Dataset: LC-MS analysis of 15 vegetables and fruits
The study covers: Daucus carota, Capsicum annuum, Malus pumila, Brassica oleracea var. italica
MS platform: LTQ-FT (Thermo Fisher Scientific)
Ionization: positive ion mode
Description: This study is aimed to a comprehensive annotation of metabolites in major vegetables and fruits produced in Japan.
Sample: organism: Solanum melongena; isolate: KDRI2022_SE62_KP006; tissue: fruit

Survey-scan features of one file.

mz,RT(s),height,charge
321.961,851,3.3e4,-
372.543,851,1.8e4,-
300.118,857,1.7e4,-
330.059,857,1.6e4,-
229.154,857,1.6e4,-
751.763,857,1.3e4,-
328.125,864,2.3e4,-
301.150,869,1.8e4,-
304.150,874,4.8e4,-
368.003,874,2.9e4,-
748.641,874,1.9e4,-
517.127,874,1.4e4,-
449.223,878,6.6e4,-
344.090,878,4.9e4,-
261.037,878,2.6e4,-
471.081,878,1.6e4,-
293.008,882,2.4e4,-
244.057,882,2.0e4,-
497.238,882,2.0e4,-
410.036,882,1.4e4,-
219.026,886,4.8e4,-
445.192,886,3.5e4,-
241.154,886,2.1e4,-
150.058,886,1.5e4,-
369.010,892,4.2e4,-
549.073,892,2.0e4,-
382.082,892,2.0e4,-
473.070,892,1.9e4,-
296.100,892,1.4e4,-
339.049,892,1.2e4,-
360.149,896,5.2e4,1
260.160,896,1.6e4,-
258.144,899,3.8e4,-
198.097,899,1.6e4,-
351.013,903,2.5e4,-
397.055,903,1.4e4,-
607.078,907,2.4e4,-
613.691,907,2.1e4,-
475.059,907,1.7e4,-
427.015,911,3.8e4,-
747.086,911,1.9e4,-
589.073,911,1.7e4,-
610.565,911,1.3e4,-
287.979,911,1.3e4,-
409.018,916,8.2e4,1
438.979,916,7.0e4,1
619.041,916,5.3e4,1
653.087,916,1.7e4,-
210.060,921,9.9e4,-
423.016,921,6.7e4,1
437.971,921,5.9e4,-
310.113,921,3.3e4,-
454.129,921,2.5e4,-
437.102,921,2.3e4,1
286.102,921,2.2e4,-
631.001,921,1.6e4,-
671.962,921,1.6e4,-
959.667,921,1.2e4,-
329.006,921,1.1e4,-
238.092,925,1.9e4,-
683.049,925,1.9e4,-
234.061,925,1.9e4,-
193.034,929,5.8e4,-
426.007,933,1.9e4,-
379.966,933,1.8e4,-
615.792,933,1.2e4,-
489.145,967,2.3e4,-
321.961,978,3.2e4,-
368.003,978,1.5e4,-
674.481,978,1.3e4,-
318.165,982,1.9e4,-
322.969,982,1.1e4,-
675.747,988,2.0e4,-
369.010,988,1.6e4,-
473.071,988,1.3e4,-
204.086,993,2.9e4,-
293.008,993,2.7e4,-
964.816,996,1.3e4,-
361.052,1002,1.1e4,-
298.149,1005,1.8e4,-
348.068,1009,1.9e4,-
612.646,1029,1.5e4,-
324.206,1032,3.9e4,-
748.642,1043,1.1e4,-
750.201,1077,1.4e4,-
747.086,1077,1.3e4,-
259.092,1089,2.0e4,-
399.068,1103,1.2e4,-
673.218,1106,1.6e4,-
346.089,1114,2.0e4,-
287.221,1117,1.3e4,-
445.217,1153,1.3e4,-
614.738,1175,1.7e4,-
303.105,1175,1.3e4,-
256.081,1193,5.3e4,-
362.143,1206,1.6e4,-
297.082,1209,1.3e4,-
280.138,1213,2.0e4,-
659.141,1217,8.1e4,-
612.644,1217,3.7e4,-
614.738,1217,3.6e4,-
747.085,1217,2.9e4,-
610.562,1217,2.0e4,-
959.668,1217,1.1e4,-
843.094,1219,2.5e4,-
839.158,1219,1.2e4,-
562.951,1219,1.2e4,-
193.034,1223,1.2e5,-
437.971,1223,7.3e4,-
210.060,1223,6.2e4,-
409.018,1223,5.4e4,-
230.990,1223,5.2e4,-
234.060,1223,3.1e4,-
619.043,1223,2.5e4,-
404.154,1223,1.9e4,-
256.129,1233,2.8e4,-
542.183,1233,1.2e4,-
489.207,1236,4.3e4,-
524.196,1236,2.7e4,-
343.149,1236,1.7e4,-
572.357,1236,1.3e4,-
459.197,1236,1.3e4,-
505.201,1240,3.1e4,-
962.236,1240,1.3e4,-
363.155,1240,1.3e4,-
445.216,1240,1.1e4,-
332.133,1243,1.1e5,1
418.134,1247,1.3e4,-
368.154,1270,1.3e4,-
474.219,1270,1.1e4,-
439.228,1275,3.1e4,1
312.164,1275,2.3e4,-
337.195,1275,2.2e4,-
307.150,1284,3.8e4,-
651.113,1284,2.8e4,-
132.102,1284,2.5e4,-
612.644,1284,2.5e4,-
522.378,1284,1.8e4,-
350.191,1284,1.8e4,-
748.640,1284,1.8e4,-
649.797,1284,1.6e4,-
308.080,1288,6.6e4,2
484.115,1288,2.4e4,-
615.792,1288,1.5e4,-
613.695,1292,2.7e4,-
962.236,1292,1.4e4,-
964.821,1296,2.0e4,-
261.144,1296,1.1e4,-
400.216,1312,1.6e4,-
310.212,1323,2.8e4,-
613.693,1323,1.6e4,-
748.642,1332,1.2e4,-
436.341,1353,1.4e4,-
627.756,1358,1.1e4,-
388.109,1379,1.2e4,-
286.092,1383,1.8e4,-
307.083,1388,7.2e4,2
305.063,1388,1.5e4,-
284.098,1396,6.7e4,1
627.756,1396,5.8e4,2
449.223,1400,3.3e4,-
310.212,1404,5.3e4,-
385.128,1404,3.2e4,-
286.102,1410,6.8e4,-
542.058,1410,2.7e4,-
304.149,1410,2.0e4,-
376.171,1414,3.6e4,-
514.174,1414,2.3e4,-
319.149,1414,2.1e4,-
368.154,1417,6.3e4,-
307.186,1417,1.3e4,-
677.018,1420,6.8e4,-
522.378,1420,4.0e4,-
610.566,1420,3.3e4,-
615.788,1420,3.1e4,-
307.149,1420,2.8e4,-
132.102,1424,9.4e4,-
673.220,1424,6.0e4,-
675.748,1424,6.0e4,-
613.690,1424,5.8e4,-
614.738,1424,5.7e4,-
750.202,1424,5.1e4,-
173.128,1424,4.4e4,-
843.094,1424,4.1e4,-
312.164,1424,3.8e4,-
671.961,1424,3.7e4,-
962.243,1424,3.2e4,-
263.196,1424,3.2e4,-
380.299,1424,2.1e4,-
474.215,1424,1.8e4,-
322.054,1424,1.4e4,-
964.821,1426,3.3e4,-
674.481,1426,2.5e4,-
400.182,1428,3.2e4,-
959.673,1428,1.7e4,-
398.203,1428,1.5e4,-
418.315,1430,2.6e4,-
269.088,1430,1.9e4,-
439.227,1432,9.0e4,1
516.227,1434,2.9e4,-
